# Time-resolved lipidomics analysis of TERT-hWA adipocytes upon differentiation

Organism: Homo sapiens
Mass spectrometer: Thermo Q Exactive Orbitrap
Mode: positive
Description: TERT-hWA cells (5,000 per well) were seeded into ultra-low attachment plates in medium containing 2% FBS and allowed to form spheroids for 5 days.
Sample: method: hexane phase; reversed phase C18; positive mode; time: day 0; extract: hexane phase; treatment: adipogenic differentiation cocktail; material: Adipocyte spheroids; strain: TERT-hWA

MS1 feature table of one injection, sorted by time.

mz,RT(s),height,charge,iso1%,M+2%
300.1809,1903,6.5e4,-,-,-
286.2380,1903,6.1e4,-,-,-
524.8347,1903,6.0e4,-,-,-
410.9403,1903,5.5e4,-,-,-
313.1624,1906,1.7e5,-,-,-
271.1532,1906,1.1e5,-,-,-
416.3741,1906,5.9e4,-,-,-
545.8940,1906,5.6e4,-,-,-
281.1000,1906,5.1e4,-,-,-
260.1497,1908,1.1e5,-,-,-
421.8891,1908,6.2e4,-,-,-
400.8848,1908,6.1e4,-,-,-
628.1937,1908,5.6e4,-,-,-
493.8944,1908,5.6e4,-,-,-
366.2643,1911,1.2e5,-,-,-
309.1313,1911,1.0e5,-,-,-
818.7812,1911,8.0e4,-,-,-
463.1317,1911,6.9e4,-,-,-
601.4719,1911,5.8e4,-,-,-
568.3251,1911,5.5e4,-,-,-
427.2462,1911,5.2e4,-,-,-
644.4955,1914,1.1e5,-,-,-
353.1575,1914,8.7e4,-,-,-
279.1210,1914,7.8e4,-,-,-
626.2124,1914,6.1e4,-,-,-
429.3193,1914,5.9e4,-,-,-
276.1447,1914,5.2e4,-,-,-
322.2956,1914,4.9e4,-,-,-
478.9274,1916,7.6e4,-,-,-
399.2003,1916,7.4e4,-,-,-
439.8723,1916,6.2e4,-,-,-
498.4006,1919,7.2e4,-,-,-
277.1781,1919,7.1e4,-,-,-
410.9402,1919,6.6e4,-,-,-
300.2022,1922,1.6e5,-,-,-
267.1581,1922,1.4e5,-,-,-
352.9833,1922,1.1e5,-,-,-
289.1775,1922,6.5e4,-,-,-
309.2838,1922,6.1e4,-,-,-
344.0351,1922,5.5e4,-,-,-
391.3110,1922,4.6e4,-,-,-
267.1207,1924,1.9e5,-,-,-
327.1418,1924,1.9e5,-,-,-
685.4366,1924,1.9e5,1,55,-
256.2638,1924,1.3e5,-,-,-
251.1264,1924,1.3e5,-,-,-
311.2562,1924,1.3e5,-,-,-
553.1985,1924,8.5e4,-,-,-
585.4502,1924,7.7e4,-,-,-
257.1750,1924,6.6e4,-,-,-
560.5214,1924,6.3e4,-,-,-
357.2038,1924,5.9e4,-,-,-
616.8164,1927,9.9e4,-,-,-
337.1626,1927,7.2e4,-,-,-
407.2794,1927,5.9e4,-,-,-
538.1460,1927,5.9e4,-,-,-
307.1518,1927,5.5e4,-,-,-
295.1519,1930,1.4e5,-,-,-
573.8509,1930,1.2e5,-,-,-
468.8730,1930,6.0e4,-,-,-
563.3708,1930,6.0e4,-,-,-
541.4513,1932,8.0e4,-,-,-
267.2320,1932,6.6e4,-,-,-
287.1474,1932,5.2e4,-,-,-
281.2109,1932,5.0e4,-,-,-
284.2222,1932,4.9e4,-,-,-
341.1576,1935,1.6e5,-,-,-
658.5110,1935,1.4e5,-,-,-
469.3299,1935,1.2e5,-,-,-
369.1891,1935,1.2e5,-,-,-
337.2352,1935,9.7e4,-,-,-
383.1688,1935,9.5e4,-,-,-
265.1422,1935,9.3e4,-,-,-
377.2689,1935,7.0e4,-,-,-
359.8593,1935,5.6e4,-,-,-
456.2302,1935,5.3e4,-,-,-
311.2947,1935,4.7e4,-,-,-
415.2731,1938,1.8e5,-,-,-
483.4095,1938,1.7e5,-,-,-
352.3062,1938,1.4e5,-,-,-
274.1886,1938,7.9e4,-,-,-
455.3140,1938,7.6e4,-,-,-
351.1783,1938,6.8e4,-,-,-
278.2693,1938,6.8e4,-,-,-
389.3464,1938,6.5e4,-,-,-
310.2004,1938,6.2e4,-,-,-
353.1940,1938,6.2e4,-,-,-
339.1784,1938,5.7e4,-,-,-
281.1364,1940,9.9e4,-,-,-
777.8128,1940,7.0e4,-,-,-
283.1755,1940,6.8e4,-,-,-
408.3323,1940,6.1e4,-,-,-
448.3509,1940,5.7e4,-,-,-
624.9317,1940,5.6e4,-,-,-
284.9935,1943,1.5e5,-,-,-
311.1845,1943,8.7e4,-,-,-
326.2543,1943,5.8e4,-,-,-
493.8944,1943,5.8e4,-,-,-
563.8224,1943,5.0e4,-,-,-
505.8637,1946,1.5e5,-,-,-
684.8040,1946,8.3e4,-,-,-
387.1359,1946,5.6e4,-,-,-
628.1938,1946,5.0e4,-,-,-
442.2147,1946,4.8e4,-,-,-
561.8819,1946,4.7e4,-,-,-
385.2355,1948,1.0e5,-,-,-
670.8381,1948,9.3e4,-,-,-
335.1748,1948,8.9e4,-,-,-
421.8887,1948,5.2e4,-,-,-
262.0507,1951,1.5e5,-,-,-
750.7942,1951,1.1e5,-,-,-
641.8384,1951,1.0e5,-,-,-
385.1544,1951,9.4e4,-,-,-
752.7915,1951,7.0e4,-,-,-
269.2095,1954,1.8e5,-,-,-
651.8674,1954,1.8e5,-,-,-
315.1787,1954,8.8e4,-,-,-
305.2455,1954,5.2e4,-,-,-
612.8794,1956,1.9e5,-,-,-
626.8451,1956,1.9e5,-,-,-
680.8667,1956,1.9e5,-,-,-
969.7995,1956,1.7e5,-,-,-
901.8124,1956,1.7e5,-,-,-
694.8332,1956,1.5e5,-,-,-
748.8547,1956,1.5e5,-,-,-
277.9104,1956,1.5e5,-,-,-
787.8417,1956,1.4e5,-,-,-
457.2778,1956,1.4e5,-,-,-
261.1102,1956,1.4e5,-,-,-
1032.7717,1956,1.4e5,-,-,-
762.8207,1956,1.3e5,-,-,-
719.8549,1956,1.3e5,-,-,-
313.2357,1956,1.3e5,-,-,-
271.1899,1956,1.2e5,-,-,-
488.9563,1956,1.1e5,-,-,-
816.8425,1956,1.1e5,-,-,-
443.3349,1956,1.1e5,-,-,-
399.3086,1956,1.0e5,-,-,-
261.1312,1956,1.0e5,-,-,-
898.7963,1956,9.9e4,-,-,-
481.8730,1956,9.9e4,-,-,-
923.8157,1956,9.8e4,-,-,-
355.2818,1956,9.6e4,-,-,-
1100.7588,1956,9.6e4,-,-,-
830.8081,1956,9.3e4,-,-,-
855.8278,1956,9.3e4,-,-,-
884.8297,1956,8.5e4,-,-,-
966.7840,1956,8.2e4,-,-,-
269.0745,1956,8.1e4,-,-,-
429.3194,1956,7.0e4,-,-,-
413.3232,1956,5.9e4,-,-,-
402.3583,1956,5.8e4,-,-,-
317.9027,1956,5.5e4,-,-,-
710.8511,1959,2.0e5,2,51,-
975.3157,1959,1.9e5,2,167,-
317.1152,1959,1.8e5,-,-,-
943.7970,1959,1.6e5,-,-,-
1111.2902,1959,1.6e5,2,121,-
413.8853,1959,1.5e5,-,-,-
1077.2970,1959,1.5e5,-,-,-
257.1366,1959,1.4e5,-,-,-
1043.3039,1959,1.4e5,2,149,-
676.8577,1959,1.4e5,-,-,-
284.3314,1959,1.3e5,-,-,-
259.1527,1959,1.2e5,-,-,-
270.9780,1959,1.1e5,-,-,-
345.8978,1959,1.1e5,-,-,-
334.2225,1959,9.0e4,-,-,-
1084.7827,1959,7.1e4,-,-,-
740.3372,1959,6.3e4,2,100,-
876.3121,1959,5.6e4,2,124,-
331.2101,1959,5.5e4,-,-,-
844.7941,1962,1.9e5,-,-,-
880.8200,1962,1.9e5,-,-,-
948.8073,1962,1.8e5,2,68,-
841.8157,1962,1.7e5,-,-,-
739.8351,1962,1.6e5,1,38,-
875.8094,1962,1.6e5,1,44,-
773.8289,1962,1.6e5,-,-,-
912.7818,1962,1.5e5,-,-,-
807.8224,1962,1.5e5,-,-,-
909.8030,1962,1.5e5,-,-,-
914.8144,1962,1.4e5,-,-,-
276.1919,1962,1.3e5,-,-,-
1016.7953,1962,1.2e5,2,77,-
977.7891,1962,1.1e5,-,-,-
1011.7854,1962,1.1e5,-,-,-
264.9286,1962,1.0e5,-,-,-
346.0097,1962,1.0e5,-,-,-
990.7896,1962,1.0e5,1,77,-
358.2507,1962,9.1e4,-,-,-
468.8912,1962,9.1e4,-,-,-
400.9035,1962,9.0e4,-,-,-
1045.7774,1962,8.9e4,-,-,-
1079.7724,1962,8.0e4,-,-,-
604.8667,1962,7.3e4,-,-,-
1048.7562,1962,7.2e4,-,-,-
399.1784,1962,6.9e4,-,-,-
637.8554,1962,6.2e4,-,-,-
252.1445,1964,8.8e4,-,-,-
315.0844,1964,5.8e4,-,-,-
883.7973,1964,5.3e4,-,-,-
815.8099,1964,5.3e4,-,-,-
285.0489,1964,3.0e4,-,-,-
252.1600,1967,3.1e4,-,-,-
314.0979,1969,3.9e4,-,-,-
850.7976,1969,3.0e4,-,-,-
545.8970,1969,2.3e4,-,-,-
416.2136,1969,2.0e4,-,-,-
306.8953,1972,9.6e4,-,-,-
442.8705,1972,9.2e4,-,-,-
578.8456,1972,6.7e4,-,-,-
646.8327,1972,5.4e4,-,-,-
714.8206,1972,4.3e4,-,-,-
782.8091,1972,3.7e4,-,-,-
512.8535,1972,2.9e4,-,-,-
510.8581,1975,8.4e4,-,-,-
374.8828,1975,7.2e4,-,-,-
308.8908,1975,3.2e4,-,-,-
444.8659,1975,3.2e4,-,-,-
376.8782,1975,2.7e4,-,-,-
303.8978,1975,2.2e4,-,-,-
439.8736,1975,2.1e4,-,-,-
409.9217,1975,2.1e4,-,-,-
792.7830,1975,1.9e4,-,-,-
834.7658,1975,1.8e4,-,-,-
371.8857,1975,1.7e4,-,-,-
832.8218,1975,1.7e4,-,-,-
641.8374,1975,1.6e4,-,-,-
575.8490,1975,1.4e4,-,-,-
712.8217,1975,1.4e4,-,-,-
902.7501,1975,1.3e4,-,-,-
266.1016,1977,3.0e4,-,-,-
516.8152,1977,2.8e4,-,-,-
850.7527,1977,2.8e4,-,-,-
584.8027,1977,2.4e4,-,-,-
754.8139,1977,2.4e4,-,-,-
576.8461,1977,2.1e4,-,-,-
652.7901,1977,2.1e4,-,-,-
720.7768,1977,1.8e4,-,-,-
986.7282,1977,1.8e4,-,-,-
698.7942,1977,1.8e4,-,-,-
505.8625,1977,1.7e4,-,-,-
766.7797,1977,1.7e4,-,-,-
822.8008,1977,1.7e4,-,-,-
273.9459,1977,1.6e4,-,-,-
274.9427,1977,1.5e4,-,-,-
466.8798,1977,1.4e4,-,-,-
369.8873,1977,1.3e4,-,-,-
476.3081,1977,1.0e4,-,-,-
578.8042,1980,5.8e4,-,-,-
646.7921,1980,4.5e4,-,-,-
550.8524,1980,3.9e4,-,-,-
618.8396,1980,3.6e4,-,-,-
494.8310,1980,3.5e4,-,-,-
714.7786,1980,3.5e4,-,-,-
628.8607,1980,3.4e4,-,-,-
448.8274,1980,3.0e4,-,-,-
782.7651,1980,2.9e4,-,-,-
630.8065,1980,2.8e4,-,-,-
686.8270,1980,2.8e4,-,-,-
696.8478,1980,2.4e4,-,-,-
764.8351,1980,2.2e4,-,-,-
644.8337,1980,1.7e4,-,-,-
918.7388,1980,1.6e4,-,-,-
437.8753,1980,1.5e4,-,-,-
302.8919,1980,1.4e4,-,-,-
496.8282,1980,1.4e4,-,-,-
453.8626,1980,1.0e4,-,-,-
328.2341,1980,9.2e3,-,-,-
510.8163,1983,8.4e4,-,-,-
482.8653,1983,4.8e4,-,-,-
562.8188,1983,3.3e4,-,-,-
380.8397,1983,3.2e4,-,-,-
702.8055,1983,2.5e4,-,-,-
770.7930,1983,2.1e4,-,-,-
652.7495,1983,1.9e4,-,-,-
838.7792,1983,1.5e4,-,-,-
450.8238,1983,1.4e4,-,-,-
526.7902,1983,1.4e4,-,-,-
906.7658,1983,1.4e4,-,-,-
610.1861,1983,1.2e4,-,-,-
788.7224,1983,1.2e4,-,-,-
370.8782,1983,1.2e4,-,-,-
704.7512,1983,1.1e4,-,-,-
314.8476,1983,1.0e4,-,-,-
786.7668,1983,9.6e3,-,-,-
828.7560,1983,9.4e3,-,-,-
346.8896,1986,6.3e4,1,14,-
414.8779,1986,4.7e4,1,21,-
312.8521,1986,2.6e4,-,-,-
458.8021,1986,1.8e4,-,-,-
720.7365,1986,1.7e4,-,-,-
692.7822,1986,1.5e4,-,-,-
568.7764,1986,1.4e4,-,-,-
650.7908,1986,1.4e4,-,-,-
377.8414,1986,1.3e4,-,-,-
636.7641,1986,1.3e4,-,-,-
385.8740,1986,1.2e4,-,-,-
454.7840,1986,1.2e4,-,-,-
330.9040,1986,1.0e4,-,-,-
376.8355,1986,1.0e4,-,-,-
390.8144,1988,1.7e4,-,-,-
386.7960,1988,1.6e4,-,-,-
776.7498,1988,1.4e4,-,-,-
538.8792,1988,1.2e4,-,-,-
280.8990,1988,1.2e4,-,-,-
256.2643,1988,1.1e4,-,-,-
658.7059,1988,9.3e3,-,-,-
254.1759,1988,9.1e3,-,-,-
420.8342,1991,3.0e4,-,-,-
309.8547,1991,9.7e3,-,-,-
445.8303,1991,9.6e3,-,-,-
442.7780,1991,9.0e3,-,-,-
574.7330,1991,8.9e3,-,-,-
698.7368,1991,8.4e3,-,-,-
352.8460,1994,4.1e4,-,-,-
470.8917,1994,1.6e4,-,-,-
482.8039,1994,1.0e4,-,-,-
278.9017,1996,6.3e4,1,14,-
472.7956,1996,1.3e4,-,-,-
618.7762,1996,1.1e4,-,-,-
404.8486,1996,1.0e4,-,-,-
251.9408,1996,8.4e3,-,-,-
354.8432,1996,8.4e3,-,-,-
476.8485,1999,2.0e4,-,-,-
334.9158,1999,1.4e4,-,-,-
714.7190,1999,1.2e4,-,-,-
285.8913,1999,1.1e4,-,-,-
702.7448,1999,9.6e3,-,-,-
622.8440,1999,9.0e3,-,-,-
262.9163,1999,7.6e3,-,-,-
686.7668,1999,7.3e3,-,-,-
330.8637,2002,3.2e4,-,-,-
270.9718,2002,2.8e4,-,-,-
408.8609,2002,1.2e4,-,-,-
420.9014,2002,9.7e3,-,-,-
442.8839,2002,9.5e3,-,-,-
402.9037,2005,2.0e4,-,-,-
544.8338,2005,1.5e4,-,-,-
646.7302,2005,1.4e4,-,-,-
258.9302,2005,1.3e4,-,-,-
351.8550,2005,1.0e4,-,-,-
636.7056,2005,9.9e3,-,-,-
354.9372,2005,8.1e3,-,-,-
622.7391,2008,1.3e4,-,-,-
652.6877,2008,1.0e4,-,-,-
404.8082,2008,9.6e3,-,-,-
315.2732,2008,8.5e3,-,-,-
418.2452,2010,7.1e3,-,-,-
336.2026,2013,1.0e4,-,-,-
380.2654,2013,9.6e3,-,-,-
428.7784,2013,8.6e3,-,-,-
328.1514,2013,7.5e3,-,-,-
497.8329,2013,7.3e3,-,-,-
704.6498,2016,1.1e4,-,-,-
376.8214,2016,1.1e4,-,-,-
360.9065,2016,1.0e4,-,-,-
283.8674,2016,1.0e4,-,-,-
640.7141,2016,7.7e3,-,-,-
518.7518,2019,1.9e4,-,-,-
439.8301,2019,1.5e4,-,-,-
292.9429,2019,1.4e4,-,-,-
279.0330,2019,1.4e4,-,-,-
638.7029,2019,1.4e4,-,-,-
301.2938,2019,1.3e4,-,-,-
358.2230,2019,1.1e4,-,-,-
414.7765,2019,1.0e4,-,-,-
296.8749,2019,9.3e3,-,-,-
389.9468,2019,9.2e3,-,-,-
363.8703,2019,9.2e3,-,-,-
276.2331,2019,8.7e3,-,-,-
350.3276,2019,8.6e3,-,-,-
498.7832,2021,1.4e4,-,-,-
338.2183,2024,9.0e3,-,-,-
417.8479,2027,2.2e4,-,-,-
556.7078,2027,1.1e4,-,-,-
726.6313,2027,1.1e4,-,-,-
312.1662,2027,9.7e3,-,-,-
341.8622,2027,9.7e3,-,-,-
578.6905,2027,9.4e3,-,-,-
496.7692,2029,1.5e4,-,-,-
634.7581,2029,1.2e4,-,-,-
374.2182,2029,9.5e3,-,-,-
370.8190,2032,1.1e4,-,-,-
356.8495,2032,9.2e3,-,-,-
566.7710,2035,1.6e4,-,-,-
416.9077,2035,1.3e4,-,-,-
660.6842,2035,1.2e4,-,-,-
428.7977,2035,1.2e4,-,-,-
385.8128,2035,1.0e4,-,-,-
265.1807,2035,1.0e4,-,-,-
316.9295,2035,9.7e3,-,-,-
388.2346,2035,9.7e3,-,-,-
278.1970,2035,9.6e3,-,-,-
256.2641,2035,9.4e3,-,-,-
409.8495,2035,8.8e3,-,-,-
355.2895,2035,7.4e3,-,-,-
342.9634,2038,1.1e4,-,-,-
433.8202,2038,1.1e4,-,-,-
